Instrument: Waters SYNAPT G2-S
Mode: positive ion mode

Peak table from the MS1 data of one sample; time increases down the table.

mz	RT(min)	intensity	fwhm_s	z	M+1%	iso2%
298.186	11.46	7.7e2	18	-	-	-
413.211	11.47	7.5e2	19	-	-	-
206.653	11.54	5.9e2	15	-	-	-
206.151	11.62	2.5e3	22	-	-	-
317.151	11.62	1.5e3	8	-	-	-
256.117	11.62	7.0e2	44	-	-	-
381.064	11.64	6.3e2	4	-	-	-
546.129	11.66	1.2e3	5	1	31	-
567.057	11.66	8.2e2	5	-	-	-
551.084	11.66	7.9e2	5	-	-	-
325.160	11.67	1.8e3	12	1	21	6
834.245	11.67	7.6e2	5	-	-	-
163.108	11.67	7.1e2	11	-	-	-
208.169	11.67	6.4e2	20	-	-	-
468.076	11.71	1.1e3	4	-	-	-
255.105	11.71	5.5e2	46	-	-	-
557.219	11.76	9.6e2	27	-	-	-
569.210	11.76	5.1e2	12	-	-	-
835.243	11.78	6.8e2	5	-	-	-
488.160	11.78	4.9e2	20	-	-	-
810.372	11.79	6.0e2	32	-	-	-
592.275	11.79	5.8e2	6	-	-	-
761.213	11.81	8.1e2	4	-	-	-
667.226	11.81	6.3e2	12	-	-	-
213.073	11.81	5.1e2	43	-	-	-
138.055	11.83	7.1e2	12	-	-	-
288.227	11.86	1.4e3	19	1	24	-
180.974	11.87	7.1e2	26	-	-	-
815.327	11.87	6.3e2	10	-	-	-
161.980	11.89	7.3e2	23	-	-	-
401.119	11.91	2.0e3	71	-	-	-
471.182	11.91	8.8e2	53	-	-	-
515.536	11.91	6.8e2	10	1	19	-
385.146	11.93	1.4e3	53	-	-	-
253.154	11.93	7.7e2	34	-	-	-
236.149	11.93	7.0e2	70	-	-	-
125.025	11.93	5.0e2	29	-	-	-
212.092	11.93	5.0e2	61	-	-	-
284.330	11.94	1.2e3	73	-	-	-
206.044	11.94	7.7e2	43	-	-	-
